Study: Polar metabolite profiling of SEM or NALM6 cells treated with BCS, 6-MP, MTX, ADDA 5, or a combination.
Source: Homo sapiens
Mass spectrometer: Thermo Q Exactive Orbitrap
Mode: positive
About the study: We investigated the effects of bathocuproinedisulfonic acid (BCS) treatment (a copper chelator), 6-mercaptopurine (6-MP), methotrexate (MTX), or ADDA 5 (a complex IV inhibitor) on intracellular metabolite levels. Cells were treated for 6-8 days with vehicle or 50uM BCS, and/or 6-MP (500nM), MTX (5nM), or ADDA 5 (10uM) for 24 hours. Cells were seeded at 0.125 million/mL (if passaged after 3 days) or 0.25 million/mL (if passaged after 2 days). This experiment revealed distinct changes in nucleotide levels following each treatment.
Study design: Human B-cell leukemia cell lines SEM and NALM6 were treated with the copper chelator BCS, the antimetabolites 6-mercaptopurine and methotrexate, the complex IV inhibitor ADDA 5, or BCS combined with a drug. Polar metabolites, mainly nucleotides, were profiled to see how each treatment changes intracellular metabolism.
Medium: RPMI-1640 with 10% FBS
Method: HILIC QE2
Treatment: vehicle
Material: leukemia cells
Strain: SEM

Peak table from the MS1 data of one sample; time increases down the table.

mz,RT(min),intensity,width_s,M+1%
771.568,1.93,3.1e5,31,-
352.320,1.93,3.0e5,29,-
125.000,1.93,2.9e5,26,-
401.341,1.93,2.9e5,15,-
689.557,1.93,2.5e5,15,-
823.639,1.93,2.4e5,12,-
336.325,1.93,2.2e5,23,-
805.555,1.93,2.2e5,10,-
315.122,1.96,1.2e6,12,23
862.623,1.96,1.0e6,18,52
284.069,1.96,9.9e5,12,-
352.159,1.96,9.9e5,9,-
118.065,1.96,9.1e5,13,-
332.149,1.96,8.2e5,9,-
169.108,1.96,7.8e5,19,-
406.999,1.96,7.4e5,10,26
193.108,1.96,6.8e5,10,-
209.117,1.96,6.2e5,10,-
329.004,1.96,6.2e5,9,-
237.112,1.96,5.6e5,10,-
275.112,1.96,5.5e5,9,-
421.317,1.96,5.4e5,18,-
170.092,1.96,5.3e5,13,-
255.122,1.96,5.1e5,9,-
164.081,1.96,4.7e5,9,-
754.535,1.96,4.6e5,19,-
218.103,1.96,4.6e5,10,-
453.368,1.96,4.4e5,13,-
502.040,1.96,4.2e5,12,-
797.585,1.96,4.2e5,16,-
205.108,1.96,4.2e5,9,-
675.541,1.96,4.2e5,10,-
184.108,1.96,4.0e5,16,-
131.081,1.96,3.8e5,29,-
191.093,1.96,3.6e5,26,-
78.174,1.96,3.6e5,23,-
213.098,1.96,3.5e5,20,-
150.066,1.96,3.4e5,19,-
719.540,1.96,3.3e5,22,-
232.119,1.96,3.1e5,9,-
211.119,1.96,2.9e5,19,-
105.033,1.96,2.8e5,12,-
169.072,1.96,2.8e5,56,-
337.096,1.96,2.8e5,12,-
236.114,1.96,2.6e5,7,-
251.200,1.96,2.6e5,12,-
387.192,1.96,2.5e5,10,-
171.088,1.96,2.5e5,7,-
331.002,1.96,2.5e5,13,-
277.200,1.96,2.5e5,31,-
731.604,1.96,2.5e5,28,-
530.288,1.96,2.5e5,10,-
210.098,1.96,2.4e5,10,-
267.195,1.96,2.2e5,13,-
98.984,1.96,2.2e5,12,-
306.125,1.96,2.2e5,9,-
237.185,1.96,2.2e5,13,-
277.179,1.96,2.1e5,12,-
251.000,1.96,2.0e5,6,-
343.153,1.96,1.9e5,6,-
243.183,1.98,4.9e5,13,-
295.190,1.98,3.7e5,13,-
501.114,1.98,3.0e5,13,-
293.174,1.98,3.0e5,13,-
193.122,1.98,3.0e5,19,-
782.600,1.98,2.7e5,12,-
195.138,1.98,2.7e5,18,-
269.211,1.98,2.6e5,13,-
370.354,1.98,2.2e5,9,-
648.628,1.98,1.9e5,35,-
377.166,1.98,1.7e5,9,-
192.088,1.98,1.7e5,9,-
460.328,2.00,5.1e5,16,-
209.154,2.00,3.4e5,23,-
211.169,2.00,2.7e5,21,-
189.113,2.00,2.5e5,18,-
193.159,2.03,2.7e5,25,-
544.340,2.05,6.2e5,9,-
309.226,2.05,5.3e5,12,-
254.211,2.05,4.8e5,10,-
192.138,2.05,4.7e5,13,-
378.987,2.05,4.7e5,9,-
229.199,2.05,3.3e5,21,-
175.148,2.05,3.0e5,22,-
167.107,2.05,3.0e5,10,-
549.978,2.05,2.7e5,12,-
546.355,2.05,2.5e5,10,-
255.159,2.05,2.5e5,7,-
272.222,2.05,2.5e5,9,-
288.253,2.05,2.1e5,12,-
137.096,2.05,1.4e5,13,-
522.355,2.08,1.0e6,18,34
357.087,2.08,6.2e5,12,-
114.037,2.08,5.7e5,12,-
209.060,2.08,2.7e5,13,-
242.175,2.08,2.6e5,16,-
101.060,2.08,2.6e5,21,-
217.107,2.08,2.4e5,15,-
356.013,2.08,2.2e5,15,-
84.064,2.08,1.9e5,21,-
251.185,2.10,9.8e5,13,-
380.164,2.10,4.8e5,16,-
99.068,2.10,4.7e5,13,-
150.027,2.10,2.4e5,77,-
98.068,2.10,2.4e5,9,-
473.083,2.10,2.2e5,15,-
240.196,2.10,1.9e5,10,-
173.082,2.10,1.8e5,10,-
318.053,2.13,4.8e5,12,-
163.133,2.13,4.1e5,16,-
307.110,2.13,2.1e5,10,-
133.101,2.13,1.8e5,19,-
99.079,2.15,1.2e6,15,-
72.068,2.15,2.5e5,10,-
86.073,2.15,2.4e5,29,-
133.079,2.15,1.8e5,21,-
250.063,2.18,3.0e5,13,-
124.123,2.18,2.8e5,13,-
91.054,2.18,2.4e5,18,-
159.065,2.18,1.7e5,7,-
138.128,2.18,1.6e5,10,-
380.036,2.20,8.9e5,7,-
208.169,2.20,8.3e5,9,-
309.126,2.20,7.1e5,9,-
163.148,2.20,6.4e5,10,-
432.280,2.20,5.0e5,9,-
181.159,2.20,4.8e5,10,-
237.169,2.20,4.5e5,7,-
216.196,2.20,4.4e5,10,-
476.306,2.20,3.6e5,7,-
214.180,2.20,3.3e5,25,-
266.172,2.20,2.9e5,10,-
358.367,2.20,2.6e5,38,-
124.112,2.20,2.4e5,13,-
520.334,2.20,2.4e5,15,-
173.132,2.20,2.2e5,10,-
243.206,2.20,2.2e5,9,-
183.102,2.20,2.0e5,13,-
117.091,2.20,1.9e5,19,-
191.143,2.20,1.9e5,7,-
403.124,2.20,1.7e5,9,-
388.253,2.22,8.0e5,10,-
193.143,2.22,5.5e5,12,-
343.295,2.22,3.1e5,13,-
180.102,2.22,2.8e5,16,-
330.054,2.22,2.6e5,15,-
135.080,2.22,2.3e5,41,-
227.164,2.22,2.1e5,19,-
123.100,2.22,1.7e5,22,-
236.047,2.25,3.6e5,7,-
178.159,2.25,1.3e5,18,-
344.227,2.27,1.0e6,7,-
327.201,2.27,3.3e5,9,-
154.050,2.27,2.0e5,22,-
274.274,2.27,1.8e5,7,-
128.107,2.27,1.3e5,10,-
249.134,2.30,9.0e5,10,-
230.175,2.30,7.6e5,9,-
166.159,2.30,4.7e5,6,-
184.170,2.30,3.9e5,10,-
251.175,2.30,3.0e5,10,-
516.009,2.30,2.3e5,7,-
102.066,2.32,5.3e5,49,-
209.103,2.32,4.0e5,22,-
145.097,2.32,3.3e5,22,-
184.108,2.32,2.5e5,19,-
144.113,2.32,2.4e5,109,-
236.114,2.32,2.0e5,62,-
247.130,2.32,1.6e5,10,-
234.134,2.32,1.6e5,18,-
427.095,2.35,4.0e5,9,-
172.133,2.35,2.5e5,24,-
99.068,2.35,2.0e5,10,-
152.034,2.35,1.2e5,12,-
151.087,2.37,9.8e5,7,-
220.072,2.37,7.3e5,7,-
124.063,2.37,7.0e5,6,-
250.118,2.37,4.7e5,10,-
529.048,2.37,4.5e5,9,-
219.057,2.37,3.1e5,15,-
256.263,2.37,1.5e5,13,-
279.097,2.40,1.2e6,6,-
470.068,2.40,7.3e5,6,-
256.175,2.40,7.3e5,7,-
174.149,2.40,7.3e5,6,-
164.082,2.40,5.8e5,10,-
338.097,2.40,4.9e5,6,-
309.107,2.40,4.5e5,7,-
295.092,2.40,4.4e5,27,-
261.086,2.40,3.8e5,9,-
178.097,2.40,3.6e5,13,-
398.047,2.40,3.6e5,7,-
196.097,2.40,2.9e5,7,-
171.088,2.40,2.5e5,47,-
207.124,2.40,2.3e5,16,-
405.139,2.40,2.3e5,12,-
172.108,2.40,1.9e5,10,-
196.108,2.40,1.9e5,24,-
156.138,2.40,1.8e5,16,-
248.114,2.40,1.7e5,15,-
